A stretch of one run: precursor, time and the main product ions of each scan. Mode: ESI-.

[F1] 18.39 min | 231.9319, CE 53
154.8604 <53> / 99.9271 <98> / 68.0334 <37> / 61.9885 <100>

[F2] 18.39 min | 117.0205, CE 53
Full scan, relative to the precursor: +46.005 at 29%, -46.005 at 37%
117.0207 <45> / 99.9270 <25> / 91.9940 <19> / 91.9892 <33> / 73.0297 <100>

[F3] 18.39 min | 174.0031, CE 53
142.9336 <22> / 91.9890 <24> / 69.0756 <22> / 61.9883 <100>

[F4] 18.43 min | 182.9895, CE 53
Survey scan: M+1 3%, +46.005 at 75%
112.9871 <22> / 68.9959 <100>

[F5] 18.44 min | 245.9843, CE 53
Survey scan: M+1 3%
202.1215 <4> / 145.0995 <8> / 61.9884 <100>

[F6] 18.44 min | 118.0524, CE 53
81.8268 <46> / 79.9915 <55> / 78.0424 <42> / 74.0249 <100> / 62.4371 <44> / 55.3669 <45>

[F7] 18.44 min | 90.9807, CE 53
86.0384 <100> / 85.9508 <94> / 71.5296 <91> / 71.3004 <92> / 58.4981 <98>

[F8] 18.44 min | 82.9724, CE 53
69.2794 <78> / 52.1577 <100>

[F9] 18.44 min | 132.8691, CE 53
132.8692 <100> / 115.0052 <82> / 91.9938 <28> / 91.9891 <41> / 71.0141 <84> / 68.9958 <96>

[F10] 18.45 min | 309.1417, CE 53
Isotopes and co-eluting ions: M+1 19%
297.2440 <17> / 247.7984 <20> / 61.9884 <100> / 50.0261 <11>

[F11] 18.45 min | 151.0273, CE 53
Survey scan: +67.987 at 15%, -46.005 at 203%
143.8492 <58> / 91.9895 <100> / 85.3342 <57> / 51.4403 <48>

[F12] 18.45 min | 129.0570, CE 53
84.9437 <100> / 82.5284 <25> / 69.7086 <28> / 67.7414 <22> / 62.4712 <21> / 55.6964 <20>

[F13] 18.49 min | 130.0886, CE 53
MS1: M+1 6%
130.0891 <32> / 120.8464 <6> / 108.9266 <5> / 104.9475 <5> / 95.8770 <5> / 91.9914 <10> / 88.0409 <7> / 61.9883 <100>

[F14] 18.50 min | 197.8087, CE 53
162.8408 <66> / 158.8652 <29> / 91.9892 <30> / 88.0106 <26> / 73.9371 <25> / 61.9884 <100> / 56.0179 <26>

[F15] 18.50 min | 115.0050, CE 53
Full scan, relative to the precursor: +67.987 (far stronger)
106.3693 <58> / 95.1799 <58> / 91.9895 <100> / 78.6767 <57> / 51.1071 <47>

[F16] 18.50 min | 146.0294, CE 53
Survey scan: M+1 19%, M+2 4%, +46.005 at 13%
104.9487 <93> / 94.4346 <100> / 87.6166 <92> / 87.4859 <89> / 61.9883 <98> / 59.2926 <87>

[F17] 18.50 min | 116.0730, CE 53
116.0732 <100> / 90.1816 <44> / 66.5339 <47> / 63.0528 <40> / 51.1907 <41> / 51.0170 <37> / 50.2379 <36>

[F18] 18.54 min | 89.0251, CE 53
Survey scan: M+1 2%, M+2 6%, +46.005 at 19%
89.0251 <100> / 86.7050 <2> / 71.0142 <2> / 69.6475 <2> / 66.3565 <2> / 64.3724 <2> / 63.5180 <2> / 63.0385 <2> / 58.6010 <2> / 54.2434 <2>

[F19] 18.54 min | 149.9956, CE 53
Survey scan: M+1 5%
104.6953 <100> / 87.0658 <74> / 71.4979 <75>

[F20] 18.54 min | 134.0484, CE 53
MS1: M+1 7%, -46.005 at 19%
134.0488 <100> / 107.0378 <32> / 92.0270 <19> / 77.4700 <15> / 67.6327 <13> / 56.4046 <15>

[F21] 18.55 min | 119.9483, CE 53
114.4263 <9> / 110.4613 <8> / 91.9901 <18> / 68.2587 <8> / 65.4567 <8> / 65.3033 <8> / 61.9883 <100> / 52.7794 <7>

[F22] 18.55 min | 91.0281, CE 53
57.1827 <91> / 51.7754 <100>

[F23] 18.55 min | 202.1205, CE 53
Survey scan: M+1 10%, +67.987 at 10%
123.4737 <59> / 118.5885 <61> / 112.1861 <47> / 111.6639 <55> / 100.1335 <51> / 91.9903 <100> / 74.2966 <46> / 71.5340 <57> / 67.4613 <60> / 55.8357 <47> / 55.0288 <48>

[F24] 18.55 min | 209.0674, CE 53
170.2825 <100> / 116.3224 <90> / 100.6776 <92> / 62.8557 <82> / 56.9835 <70> / 56.6576 <81>

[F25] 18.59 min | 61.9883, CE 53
61.9884 <100>

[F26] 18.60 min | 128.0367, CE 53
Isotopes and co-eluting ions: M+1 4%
128.0367 <100> / 86.7072 <6> / 82.1645 <7> / 71.0004 <7> / 60.9722 <6> / 51.5089 <6>

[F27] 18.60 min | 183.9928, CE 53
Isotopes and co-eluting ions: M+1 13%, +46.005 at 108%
115.1181 <14> / 113.9906 <35> / 83.9128 <14> / 69.9994 <63> / 68.9959 <100>

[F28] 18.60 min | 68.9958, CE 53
61.4306 <95> / 59.2743 <89> / 58.8575 <100> / 55.9012 <100>

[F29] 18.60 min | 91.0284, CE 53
78.0910 <82> / 74.9139 <78> / 71.0368 <97> / 64.0615 <93> / 62.9800 <93> / 62.9580 <96> / 60.0459 <69> / 60.0313 <76> / 59.9635 <77> / 53.9048 <75> / 51.9585 <78> / 50.9047 <100>

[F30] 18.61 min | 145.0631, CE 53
98.9707 <84> / 91.9939 <100> / 91.9888 <91> / 69.7991 <73> / 67.8679 <94> / 65.2129 <81> / 61.0967 <75> / 56.7452 <73> / 55.8368 <81>

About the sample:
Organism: Mus musculus
Instrument: Thermo Q Exactive Orbitrap
Material: duodenum intestinal content
Time: 4 h after injection
Treatment: intracerebroventricular leptin
Dose: 3 µg per mouse
Sample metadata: chromatography: HILIC; Merck SeQuant ZIC-HILIC (150 x 2.1 mm, 5 µm); treatment group: Leptin
Title: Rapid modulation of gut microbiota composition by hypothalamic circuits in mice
